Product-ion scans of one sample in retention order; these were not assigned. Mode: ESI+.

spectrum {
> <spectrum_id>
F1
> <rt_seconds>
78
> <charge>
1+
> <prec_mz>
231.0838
MZ & relative abundance \\
231.0841 & 999 \\
202.0777 & 501 \\
203.0846 & 95 \\
111.0441 & 25 \\
185.0121 & 23 \\
131.0015 & 21 \\
167.0699 & 21 \\
213.1237 & 20 \\
157.0493 & 18 \\
139.1121 & 17 \\
74.0601 & 17 \\
72.0807 & 17 \\
217.1439 & 17 \\
84.0444 & 17 \\
168.0654 & 16 \\
130.0863 & 16 \\
138.0554 & 16 \\
213.0510 & 16 \\
69.0700 & 16 \\
150.0922 & 15 \\
217.0295 & 15 \\
203.0709 & 13 \\
135.8326 & 13 \\
82.9772 & 13 \\
}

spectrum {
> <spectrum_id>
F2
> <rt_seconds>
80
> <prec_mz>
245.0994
MZ & relative abundance \\
245.0999 & 999 \\
202.0777 & 934 \\
203.0850 & 185 \\
86.0964 & 71 \\
227.1037 & 46 \\
153.1274 & 45 \\
132.0657 & 42 \\
97.0649 & 35 \\
169.0859 & 32 \\
232.2961 & 31 \\
135.1171 & 31 \\
214.0715 & 31 \\
181.0862 & 29 \\
69.0700 & 28 \\
72.0809 & 27 \\
67.0543 & 27 \\
61.9121 & 26 \\
107.9352 & 26 \\
148.8145 & 25 \\
}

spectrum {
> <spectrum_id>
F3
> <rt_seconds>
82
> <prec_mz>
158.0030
MZ & relative abundance \\
125.0025 & 999 \\
106.9919 & 294 \\
158.0029 & 104 \\
97.0076 & 101 \\
78.9970 & 33 \\
148.0186 & 22 \\
}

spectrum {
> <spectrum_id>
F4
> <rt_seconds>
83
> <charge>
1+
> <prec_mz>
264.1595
MZ & relative abundance \\
264.1593 & 999 \\
202.0777 & 427 \\
203.0850 & 100 \\
232.1181 & 31 \\
111.0439 & 21 \\
126.0548 & 18 \\
196.0798 & 13 \\
98.0602 & 13 \\
152.8601 & 13 \\
173.1196 & 13 \\
246.0764 & 12 \\
84.0445 & 11 \\
}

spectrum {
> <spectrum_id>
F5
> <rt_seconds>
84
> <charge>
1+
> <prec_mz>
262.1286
MZ & relative abundance \\
202.0777 & 999 \\
262.1283 & 471 \\
203.0846 & 233 \\
244.1180 & 113 \\
83.0492 & 36 \\
111.0439 & 36 \\
67.9018 & 33 \\
134.0601 & 33 \\
142.0856 & 31 \\
126.0554 & 31 \\
70.0656 & 29 \\
224.2334 & 26 \\
84.0439 & 24 \\
51.0258 & 24 \\
}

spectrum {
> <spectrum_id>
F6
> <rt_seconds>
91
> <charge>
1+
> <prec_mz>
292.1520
MZ & relative abundance \\
292.1532 & 999 \\
202.0777 & 394 \\
203.0850 & 74 \\
285.1442 & 66 \\
185.0919 & 47 \\
255.0971 & 46 \\
269.1312 & 40 \\
270.1201 & 28 \\
197.0918 & 25 \\
284.1361 & 23 \\
192.1383 & 22 \\
130.0861 & 19 \\
113.0600 & 17 \\
241.0817 & 16 \\
111.0438 & 15 \\
238.1303 & 15 \\
242.1013 & 15 \\
70.0650 & 13 \\
277.8785 & 13 \\
128.1409 & 13 \\
220.1194 & 12 \\
61.9342 & 11 \\
}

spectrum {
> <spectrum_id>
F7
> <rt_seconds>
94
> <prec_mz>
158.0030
MZ & relative abundance \\
125.0025 & 999 \\
106.9919 & 313 \\
97.0076 & 107 \\
158.0029 & 106 \\
78.9970 & 36 \\
148.0184 & 28 \\
}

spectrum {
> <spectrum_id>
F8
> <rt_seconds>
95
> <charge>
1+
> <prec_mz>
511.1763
MZ & relative abundance \\
202.0777 & 999 \\
511.1763 & 411 \\
493.1661 & 225 \\
203.0856 & 197 \\
287.1127 & 92 \\
217.0708 & 66 \\
215.0651 & 58 \\
261.0979 & 56 \\
83.0491 & 50 \\
199.0598 & 50 \\
131.0339 & 49 \\
165.0136 & 48 \\
233.0766 & 47 \\
181.0494 & 44 \\
131.0857 & 43 \\
117.0697 & 42 \\
79.0541 & 41 \\
105.0701 & 38 \\
69.0335 & 37 \\
269.1034 & 37 \\
97.0285 & 35 \\
191.0297 & 32 \\
165.0910 & 31 \\
313.1287 & 30 \\
85.0284 & 30 \\
137.0600 & 29 \\
193.7953 & 29 \\
113.0236 & 28 \\
384.7782 & 26 \\
423.7175 & 26 \\
189.0505 & 25 \\
}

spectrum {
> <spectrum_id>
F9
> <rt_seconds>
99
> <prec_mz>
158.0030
MZ & relative abundance \\
125.0025 & 999 \\
106.9919 & 173 \\
97.0075 & 117 \\
158.0029 & 79 \\
148.0187 & 35 \\
}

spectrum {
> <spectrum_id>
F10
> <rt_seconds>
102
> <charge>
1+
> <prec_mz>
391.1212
MZ & relative abundance \\
202.0777 & 999 \\
391.1200 & 996 \\
203.0845 & 185 \\
201.0734 & 119 \\
170.0810 & 65 \\
149.0232 & 63 \\
359.1323 & 57 \\
210.0605 & 30 \\
149.1778 & 30 \\
274.3167 & 28 \\
169.9709 & 28 \\
}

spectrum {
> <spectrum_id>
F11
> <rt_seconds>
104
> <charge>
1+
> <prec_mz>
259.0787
MZ & relative abundance \\
259.0789 & 999 \\
202.0777 & 493 \\
203.0857 & 116 \\
241.1187 & 44 \\
245.1746 & 21 \\
185.0915 & 20 \\
70.0652 & 20 \\
72.0806 & 19 \\
102.0551 & 19 \\
244.9928 & 15 \\
86.0963 & 15 \\
97.0285 & 15 \\
138.0548 & 14 \\
149.1321 & 13 \\
104.1048 & 13 \\
141.0539 & 13 \\
84.0445 & 12 \\
242.1390 & 12 \\
108.0920 & 11 \\
}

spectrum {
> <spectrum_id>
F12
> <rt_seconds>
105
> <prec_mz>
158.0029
MZ & relative abundance \\
125.0025 & 999 \\
106.9919 & 185 \\
97.0076 & 110 \\
158.0029 & 91 \\
148.0184 & 38 \\
}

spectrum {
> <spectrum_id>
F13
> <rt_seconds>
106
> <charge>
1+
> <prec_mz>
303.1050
MZ & relative abundance \\
303.1052 & 999 \\
202.0777 & 240 \\
203.0845 & 61 \\
186.0227 & 13 \\
208.8841 & 11 \\
193.0676 & 10 \\
98.0598 & 9 \\
203.1107 & 9 \\
142.0864 & 9 \\
202.1068 & 9 \\
86.0963 & 8 \\
58.0652 & 8 \\
70.0652 & 7 \\
257.0607 & 7 \\
}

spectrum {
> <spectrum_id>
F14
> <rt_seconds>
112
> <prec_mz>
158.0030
MZ & relative abundance \\
125.0025 & 999 \\
106.9919 & 309 \\
97.0076 & 111 \\
158.0028 & 99 \\
148.0183 & 38 \\
78.9970 & 29 \\
98.0600 & 23 \\
130.0652 & 23 \\
}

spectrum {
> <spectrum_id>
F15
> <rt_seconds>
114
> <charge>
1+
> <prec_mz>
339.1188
MZ & relative abundance \\
202.0777 & 999 \\
339.1193 & 606 \\
321.1085 & 283 \\
203.0840 & 211 \\
321.1443 & 122 \\
293.1133 & 92 \\
275.1042 & 59 \\
293.1494 & 41 \\
219.0645 & 36 \\
277.1206 & 36 \\
206.0817 & 33 \\
229.0866 & 33 \\
247.1078 & 33 \\
274.9213 & 29 \\
153.0914 & 27 \\
215.1082 & 27 \\
151.1729 & 27 \\
283.1664 & 26 \\
127.0586 & 26 \\
59.0275 & 25 \\
150.0546 & 25 \\
}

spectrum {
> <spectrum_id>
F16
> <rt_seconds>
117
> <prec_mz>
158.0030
MZ & relative abundance \\
125.0025 & 999 \\
106.9919 & 180 \\
97.0075 & 119 \\
158.0028 & 91 \\
148.0185 & 47 \\
126.0912 & 46 \\
98.0600 & 22 \\
130.0652 & 21 \\
112.0757 & 21 \\
}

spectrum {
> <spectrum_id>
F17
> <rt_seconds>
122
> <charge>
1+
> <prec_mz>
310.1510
MZ & relative abundance \\
202.0777 & 999 \\
310.1482 & 297 \\
203.0847 & 252 \\
292.0822 & 92 \\
292.1185 & 86 \\
264.0864 & 53 \\
174.1239 & 51 \\
292.1542 & 46 \\
293.1138 & 43 \\
192.1027 & 40 \\
250.1075 & 39 \\
274.1083 & 33 \\
246.1117 & 33 \\
264.1225 & 32 \\
236.0914 & 31 \\
177.1025 & 29 \\
292.1364 & 28 \\
245.8986 & 27 \\
175.0746 & 27 \\
248.1280 & 26 \\
264.1038 & 24 \\
130.9368 & 23 \\
}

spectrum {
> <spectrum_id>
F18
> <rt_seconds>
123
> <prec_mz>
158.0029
MZ & relative abundance \\
125.0025 & 999 \\
106.9919 & 174 \\
97.0075 & 124 \\
158.0029 & 85 \\
148.0185 & 44 \\
}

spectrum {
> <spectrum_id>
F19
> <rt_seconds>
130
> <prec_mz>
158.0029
MZ & relative abundance \\
125.0025 & 999 \\
106.9919 & 334 \\
97.0076 & 115 \\
158.0029 & 115 \\
148.0185 & 36 \\
78.9970 & 32 \\
98.0601 & 26 \\
}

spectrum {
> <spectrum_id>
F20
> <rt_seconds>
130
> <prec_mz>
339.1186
MZ & relative abundance \\
202.0777 & 999 \\
339.1201 & 705 \\
321.1107 & 297 \\
203.0846 & 212 \\
321.1448 & 171 \\
293.1162 & 148 \\
307.1570 & 73 \\
279.0981 & 68 \\
247.0961 & 64 \\
146.0815 & 63 \\
275.1042 & 56 \\
277.1198 & 51 \\
294.0976 & 46 \\
83.0494 & 45 \\
295.2032 & 45 \\
189.0909 & 45 \\
295.1295 & 44 \\
250.1076 & 43 \\
110.0600 & 43 \\
248.0924 & 43 \\
307.1304 & 39 \\
70.0287 & 39 \\
231.1137 & 38 \\
265.1200 & 38 \\
177.0670 & 38 \\
261.1238 & 37 \\
233.1295 & 37 \\
194.0807 & 37 \\
159.0805 & 36 \\
70.0653 & 36 \\
71.0534 & 34 \\
160.0972 & 33 \\
325.9374 & 33 \\
130.0133 & 33 \\
195.1231 & 33 \\
249.0757 & 32 \\
}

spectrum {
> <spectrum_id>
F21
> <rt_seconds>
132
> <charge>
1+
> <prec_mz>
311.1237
MZ & relative abundance \\
202.0777 & 999 \\
311.1248 & 853 \\
293.1152 & 263 \\
203.0842 & 235 \\
293.1487 & 136 \\
265.1182 & 102 \\
294.0968 & 90 \\
267.1558 & 70 \\
219.0650 & 58 \\
266.1026 & 52 \\
279.0982 & 52 \\
293.0809 & 52 \\
247.1088 & 51 \\
205.0862 & 50 \\
251.1035 & 47 \\
248.1284 & 43 \\
250.1078 & 41 \\
231.1021 & 40 \\
190.0867 & 39 \\
237.1243 & 38 \\
124.0756 & 37 \\
86.0965 & 36 \\
267.1353 & 36 \\
249.1240 & 35 \\
128.0707 & 35 \\
203.0716 & 34 \\
205.0974 & 34 \\
156.1021 & 34 \\
208.0978 & 34 \\
161.0968 & 34 \\
219.1022 & 33 \\
223.1093 & 33 \\
234.0754 & 32 \\
136.0756 & 32 \\
175.0750 & 32 \\
248.0911 & 31 \\
}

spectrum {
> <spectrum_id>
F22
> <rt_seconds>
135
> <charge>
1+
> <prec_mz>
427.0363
MZ & relative abundance \\
427.0363 & 999 \\
202.0777 & 959 \\
269.1128 & 270 \\
203.0849 & 181 \\
271.1295 & 119 \\
409.1207 & 72 \\
409.1627 & 58 \\
391.1046 & 54 \\
126.0548 & 47 \\
285.1100 & 40 \\
381.1231 & 39 \\
299.1253 & 36 \\
409.0771 & 36 \\
67.8925 & 34 \\
149.1969 & 32 \\
269.0802 & 30 \\
229.0499 & 28 \\
194.0802 & 28 \\
}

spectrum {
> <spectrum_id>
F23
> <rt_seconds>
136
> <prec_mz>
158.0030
MZ & relative abundance \\
125.0025 & 999 \\
106.9919 & 291 \\
101.0168 & 190 \\
97.0075 & 118 \\
158.0033 & 92 \\
148.0187 & 41 \\
78.9970 & 36 \\
}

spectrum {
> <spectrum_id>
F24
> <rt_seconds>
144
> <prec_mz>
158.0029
MZ & relative abundance \\
125.0025 & 999 \\
106.9919 & 286 \\
98.0600 & 167 \\
158.0029 & 111 \\
97.0076 & 96 \\
148.0183 & 49 \\
78.9972 & 34 \\
}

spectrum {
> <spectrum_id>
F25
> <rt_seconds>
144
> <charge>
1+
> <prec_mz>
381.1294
MZ & relative abundance \\
202.0777 & 999 \\
381.1289 & 832 \\
363.1174 & 384 \\
203.0851 & 204 \\
363.1553 & 197 \\
335.1178 & 68 \\
271.0960 & 59 \\
363.0753 & 57 \\
318.0980 & 57 \\
349.1395 & 56 \\
335.0752 & 56 \\
345.0973 & 55 \\
364.1040 & 55 \\
289.1047 & 54 \\
317.1024 & 53 \\
86.0964 & 53 \\
217.0857 & 52 \\
349.1048 & 52 \\
299.0909 & 50 \\
321.1098 & 49 \\
307.1313 & 49 \\
229.0856 & 49 \\
245.0807 & 49 \\
319.1316 & 48 \\
215.1068 & 43 \\
345.1389 & 43 \\
205.0862 & 42 \\
317.1371 & 42 \\
180.0654 & 42 \\
173.0596 & 42 \\
289.0701 & 41 \\
173.0960 & 39 \\
337.1387 & 38 \\
317.1161 & 38 \\
229.1228 & 38 \\
125.0597 & 37 \\
}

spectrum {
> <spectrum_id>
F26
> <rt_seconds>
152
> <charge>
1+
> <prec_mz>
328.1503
MZ & relative abundance \\
202.0777 & 999 \\
328.1531 & 422 \\
310.1269 & 253 \\
203.0859 & 243 \\
203.1066 & 123 \\
310.0922 & 94 \\
282.0972 & 82 \\
268.1301 & 81 \\
264.1229 & 75 \\
292.1180 & 68 \\
310.1629 & 63 \\
286.1407 & 62 \\
284.1405 & 58 \\
70.0651 & 55 \\
282.1335 & 51 \\
207.1134 & 50 \\
264.0869 & 48 \\
86.0962 & 44 \\
84.0808 & 44 \\
250.1062 & 43 \\
130.0866 & 40 \\
236.1289 & 37 \\
292.0821 & 37 \\
249.1124 & 36 \\
311.1125 & 35 \\
128.0704 & 33 \\
210.0878 & 32 \\
275.0937 & 31 \\
177.0910 & 30 \\
244.0593 & 29 \\
227.1400 & 29 \\
107.8502 & 27 \\
80.8673 & 27 \\
241.2531 & 25 \\
}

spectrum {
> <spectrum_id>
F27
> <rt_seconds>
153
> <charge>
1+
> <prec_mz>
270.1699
MZ & relative abundance \\
270.1702 & 999 \\
202.0777 & 464 \\
252.0500 & 161 \\
203.0854 & 113 \\
252.1231 & 59 \\
252.0864 & 51 \\
238.1053 & 38 \\
224.0917 & 38 \\
196.1332 & 36 \\
252.1592 & 36 \\
210.0759 & 26 \\
210.1126 & 25 \\
178.0862 & 25 \\
238.0701 & 24 \\
210.1485 & 23 \\
70.0652 & 22 \\
196.0971 & 21 \\
72.0809 & 19 \\
252.1074 & 18 \\
79.0545 & 18 \\
84.0806 & 17 \\
215.1393 & 17 \\
84.0446 & 17 \\
147.9652 & 15 \\
83.0482 & 14 \\
130.8498 & 14 \\
119.0661 & 14 \\
56.0494 & 14 \\
112.0870 & 14 \\
142.0862 & 13 \\
264.1939 & 13 \\
}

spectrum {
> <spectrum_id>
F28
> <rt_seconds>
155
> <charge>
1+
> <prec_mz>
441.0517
MZ & relative abundance \\
441.0521 & 999 \\
283.1288 & 317 \\
202.0777 & 176 \\
285.1446 & 163 \\
313.1388 & 48 \\
203.0840 & 33 \\
423.1384 & 26 \\
299.1239 & 26 \\
258.0970 & 25 \\
267.1340 & 20 \\
297.1446 & 19 \\
223.1080 & 19 \\
271.0933 & 18 \\
226.0714 & 17 \\
314.1478 & 17 \\
227.1022 & 15 \\
405.1230 & 13 \\
241.1182 & 12 \\
423.1759 & 12 \\
423.0914 & 12 \\
253.1188 & 11 \\
237.1235 & 10 \\
168.0658 & 10 \\
215.0697 & 9 \\
331.1178 & 9 \\
217.0959 & 9 \\
426.0284 & 9 \\
265.1186 & 8 \\
212.0919 & 8 \\
196.0968 & 8 \\
211.0721 & 8 \\
259.0938 & 8 \\
424.1223 & 8 \\
237.0873 & 8 \\
254.1264 & 7 \\
70.0650 & 7 \\
}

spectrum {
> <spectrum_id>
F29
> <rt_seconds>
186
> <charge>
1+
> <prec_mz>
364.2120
MZ & relative abundance \\
364.2124 & 999 \\
202.0777 & 301 \\
332.1856 & 90 \\
203.0840 & 64 \\
346.1277 & 45 \\
332.1295 & 26 \\
346.0935 & 25 \\
346.1660 & 22 \\
318.0977 & 21 \\
347.1243 & 17 \\
347.1608 & 16 \\
318.1344 & 16 \\
70.0652 & 13 \\
328.1540 & 13 \\
304.1152 & 12 \\
276.0874 & 12 \\
304.0832 & 12 \\
232.0977 & 11 \\
294.0976 & 11 \\
346.2027 & 11 \\
230.1173 & 11 \\
302.1388 & 11 \\
319.1294 & 11 \\
328.1203 & 11 \\
167.1624 & 11 \\
286.1077 & 10 \\
276.1228 & 10 \\
139.0384 & 10 \\
290.1021 & 10 \\
272.0918 & 9 \\
336.1068 & 9 \\
125.0596 & 9 \\
258.0756 & 9 \\
152.0704 & 9 \\
126.9189 & 9 \\
300.1228 & 8 \\
}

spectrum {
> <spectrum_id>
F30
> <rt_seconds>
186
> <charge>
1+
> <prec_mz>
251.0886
MZ & relative abundance \\
251.0891 & 999 \\
202.0777 & 394 \\
203.0828 & 77 \\
205.0860 & 67 \\
233.1286 & 63 \\
191.0708 & 43 \\
233.0802 & 36 \\
163.0752 & 31 \\
219.1128 & 31 \\
205.1218 & 29 \\
191.0453 & 28 \\
219.0765 & 27 \\
234.1120 & 26 \\
177.0908 & 24 \\
187.0755 & 23 \\
233.0928 & 23 \\
233.0434 & 21 \\
135.0803 & 20 \\
191.1071 & 20 \\
86.0964 & 19 \\
173.0958 & 19 \\
159.0800 & 18 \\
177.0549 & 18 \\
161.0961 & 18 \\
233.1164 & 17 \\
163.1119 & 17 \\
223.1100 & 17 \\
93.0697 & 16 \\
191.1177 & 16 \\
177.0656 & 16 \\
109.1008 & 16 \\
145.0649 & 16 \\
206.1177 & 15 \\
119.0853 & 15 \\
189.0908 & 15 \\
153.0551 & 15 \\
}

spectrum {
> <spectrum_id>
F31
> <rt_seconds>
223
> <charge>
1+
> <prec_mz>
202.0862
MZ & relative abundance \\
160.0757 & 999 \\
202.0867 & 397 \\
142.1590 & 92 \\
170.0601 & 90 \\
143.0730 & 35 \\
86.0964 & 34 \\
144.0444 & 30 \\
146.1176 & 30 \\
100.1120 & 26 \\
142.0652 & 25 \\
174.0915 & 21 \\
}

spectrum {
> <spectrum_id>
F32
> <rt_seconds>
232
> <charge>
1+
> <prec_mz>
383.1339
MZ & relative abundance \\
383.1288 & 999 \\
202.0777 & 967 \\
365.1256 & 396 \\
337.1265 & 294 \\
347.1111 & 280 \\
203.0838 & 230 \\
305.0994 & 206 \\
259.0962 & 205 \\
319.1161 & 196 \\
301.1073 & 175 \\
351.1186 & 172 \\
231.1020 & 160 \\
273.1123 & 153 \\
277.1075 & 150 \\
203.1069 & 146 \\
215.1067 & 144 \\
365.1675 & 138 \\
287.0920 & 124 \\
217.0861 & 123 \\
291.1233 & 119 \\
173.0966 & 115 \\
229.1225 & 112 \\
291.0866 & 112 \\
245.1176 & 110 \\
243.1013 & 110 \\
263.0918 & 110 \\
241.0862 & 109 \\
245.0810 & 109 \\
201.0909 & 106 \\
227.1072 & 104 \\
213.0913 & 104 \\
159.0808 & 104 \\
347.1506 & 103 \\
261.1119 & 101 \\
219.1015 & 100 \\
333.0954 & 100 \\
}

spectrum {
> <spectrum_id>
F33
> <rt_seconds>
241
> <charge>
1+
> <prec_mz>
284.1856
MZ & relative abundance \\
202.0777 & 999 \\
284.1857 & 350 \\
203.0849 & 190 \\
266.1745 & 117 \\
266.1392 & 98 \\
266.1038 & 84 \\
224.0917 & 81 \\
196.0970 & 70 \\
252.1233 & 68 \\
206.0812 & 61 \\
252.0873 & 56 \\
206.1174 & 48 \\
238.1077 & 46 \\
138.0913 & 44 \\
224.1273 & 44 \\
164.1071 & 35 \\
179.0466 & 32 \\
266.0862 & 30 \\
267.0879 & 29 \\
210.1124 & 29 \\
69.0337 & 28 \\
195.1006 & 28 \\
180.1025 & 28 \\
210.0764 & 27 \\
234.1123 & 27 \\
64.0920 & 26 \\
142.9422 & 26 \\
163.0762 & 25 \\
149.0963 & 25 \\
178.0164 & 25 \\
179.1062 & 25 \\
267.1988 & 24 \\
171.0467 & 23 \\
192.1383 & 23 \\
202.0482 & 22 \\
127.9088 & 22 \\
}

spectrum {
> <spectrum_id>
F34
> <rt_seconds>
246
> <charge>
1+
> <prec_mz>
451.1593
MZ & relative abundance \\
451.1619 & 999 \\
202.0777 & 837 \\
433.1549 & 243 \\
203.0845 & 186 \\
387.1459 & 159 \\
419.1428 & 137 \\
415.1412 & 135 \\
433.1145 & 117 \\
405.1539 & 116 \\
327.1235 & 101 \\
373.1302 & 95 \\
359.1134 & 90 \\
401.1266 & 83 \\
391.1429 & 81 \\
405.1205 & 77 \\
359.1492 & 77 \\
433.1951 & 76 \\
313.1072 & 72 \\
355.1197 & 67 \\
369.1334 & 67 \\
281.1180 & 66 \\
387.1096 & 65 \\
331.1176 & 65 \\
271.0974 & 60 \\
415.1028 & 59 \\
391.1047 & 58 \\
419.1817 & 55 \\
345.1321 & 54 \\
241.0863 & 50 \\
341.1391 & 50 \\
215.1071 & 50 \\
239.1061 & 50 \\
287.1274 & 49 \\
345.0991 & 49 \\
255.1019 & 49 \\
227.1066 & 49 \\
}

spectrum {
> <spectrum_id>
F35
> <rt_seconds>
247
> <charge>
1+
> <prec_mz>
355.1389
MZ & relative abundance \\
202.0777 & 999 \\
355.1346 & 542 \\
203.0840 & 193 \\
291.1213 & 189 \\
337.1287 & 171 \\
259.0968 & 158 \\
319.1172 & 142 \\
231.1011 & 125 \\
245.1173 & 115 \\
337.1466 & 111 \\
277.1075 & 109 \\
235.0968 & 105 \\
323.1262 & 102 \\
273.1123 & 100 \\
263.0918 & 89 \\
295.1315 & 87 \\
203.1068 & 85 \\
249.1119 & 82 \\
201.0916 & 80 \\
175.0759 & 78 \\
309.1330 & 78 \\
177.0913 & 78 \\
213.0912 & 77 \\
281.1171 & 77 \\
221.0811 & 76 \\
189.0910 & 76 \\
205.0863 & 76 \\
217.0859 & 74 \\
191.0702 & 71 \\
309.1506 & 71 \\
221.1181 & 71 \\
161.0959 & 71 \\
203.0703 & 71 \\
219.1023 & 70 \\
109.0648 & 65 \\
147.0808 & 65 \\
}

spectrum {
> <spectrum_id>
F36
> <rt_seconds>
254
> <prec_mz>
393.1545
MZ & relative abundance \\
393.1580 & 999 \\
202.0777 & 699 \\
375.1478 & 282 \\
375.1087 & 228 \\
347.1477 & 202 \\
361.1382 & 199 \\
329.1375 & 177 \\
347.1107 & 139 \\
357.1313 & 129 \\
203.0837 & 126 \\
269.1176 & 122 \\
315.1198 & 120 \\
287.1281 & 119 \\
311.1281 & 112 \\
301.1039 & 112 \\
329.1005 & 110 \\
241.1224 & 98 \\
301.1440 & 95 \\
333.1352 & 95 \\
315.0867 & 95 \\
255.1019 & 94 \\
259.0967 & 92 \\
259.1331 & 92 \\
227.1069 & 87 \\
287.0918 & 87 \\
269.0814 & 87 \\
273.1124 & 84 \\
229.1224 & 84 \\
297.1126 & 84 \\
243.1019 & 81 \\
201.0909 & 80 \\
255.1382 & 79 \\
283.1333 & 79 \\
271.1331 & 75 \\
283.0965 & 75 \\
319.1185 & 74 \\
}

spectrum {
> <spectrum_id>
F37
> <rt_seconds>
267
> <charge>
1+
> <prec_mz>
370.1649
MZ & relative abundance \\
202.0777 & 999 \\
338.1226 & 208 \\
203.0842 & 168 \\
352.1395 & 163 \\
352.1741 & 117 \\
292.1196 & 105 \\
320.1133 & 89 \\
310.1297 & 71 \\
353.1597 & 67 \\
335.1131 & 58 \\
335.1494 & 53 \\
86.0965 & 51 \\
161.0602 & 45 \\
278.1036 & 43 \\
352.1136 & 43 \\
274.1087 & 42 \\
353.1214 & 40 \\
161.0966 & 40 \\
307.1176 & 39 \\
247.0969 & 39 \\
260.0914 & 39 \\
321.0967 & 38 \\
306.1018 & 38 \\
338.1613 & 37 \\
250.1076 & 37 \\
97.0647 & 37 \\
334.1339 & 37 \\
217.0862 & 36 \\
324.1454 & 36 \\
275.1280 & 34 \\
232.0959 & 33 \\
163.0756 & 32 \\
121.1010 & 32 \\
289.1429 & 32 \\
293.1023 & 30 \\
264.1244 & 30 \\
}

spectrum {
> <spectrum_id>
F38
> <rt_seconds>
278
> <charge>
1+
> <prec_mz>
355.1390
MZ & relative abundance \\
202.0777 & 999 \\
355.1356 & 541 \\
337.1246 & 290 \\
277.1055 & 243 \\
203.0834 & 198 \\
249.1120 & 179 \\
231.1021 & 172 \\
291.1211 & 169 \\
217.0860 & 156 \\
189.0906 & 151 \\
295.0611 & 149 \\
259.0970 & 139 \\
309.1491 & 132 \\
245.1173 & 127 \\
305.1021 & 123 \\
295.1176 & 116 \\
159.0807 & 112 \\
263.1279 & 112 \\
323.1293 & 112 \\
203.1068 & 111 \\
309.1328 & 111 \\
263.0916 & 110 \\
175.0756 & 108 \\
319.1541 & 108 \\
173.0961 & 107 \\
217.1223 & 104 \\
323.1122 & 101 \\
193.0859 & 100 \\
319.1182 & 100 \\
273.1121 & 97 \\
205.0858 & 95 \\
245.0809 & 94 \\
109.0648 & 92 \\
157.1016 & 91 \\
287.0914 & 91 \\
199.0756 & 87 \\
}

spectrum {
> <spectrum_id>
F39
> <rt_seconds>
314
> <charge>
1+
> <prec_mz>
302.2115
MZ & relative abundance \\
302.2115 & 999 \\
202.0777 & 257 \\
203.0847 & 36 \\
284.0930 & 18 \\
284.1290 & 12 \\
270.0770 & 12 \\
253.1071 & 12 \\
256.1421 & 12 \\
267.1234 & 9 \\
207.1018 & 9 \\
285.1340 & 9 \\
52.9995 & 8 \\
107.0856 & 7 \\
256.0968 & 7 \\
235.0968 & 7 \\
264.2870 & 7 \\
214.0952 & 7 \\
109.8696 & 7 \\
160.9187 & 7 \\
69.8983 & 7 \\
100.0881 & 6 \\
}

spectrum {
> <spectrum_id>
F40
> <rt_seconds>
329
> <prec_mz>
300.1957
MZ & relative abundance \\
202.0777 & 999 \\
300.1962 & 750 \\
203.0827 & 197 \\
283.1174 & 80 \\
240.1240 & 51 \\
152.1310 & 50 \\
101.0598 & 47 \\
265.1438 & 43 \\
240.1107 & 42 \\
262.1937 & 37 \\
137.0965 & 34 \\
205.0864 & 33 \\
283.1523 & 32 \\
133.0657 & 31 \\
248.0623 & 30 \\
50.0376 & 30 \\
165.0467 & 29 \\
155.0358 & 28 \\
75.8966 & 27 \\
96.9658 & 26 \\
63.9190 & 26 \\
}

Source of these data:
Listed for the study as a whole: Synechococcus, environmental samples
Mass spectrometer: Orbitrap Exploris 480
Material: marine DOM extract only
Method: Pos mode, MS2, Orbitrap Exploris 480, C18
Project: DOM Interlab Ring Trial LCMS - Lab 26
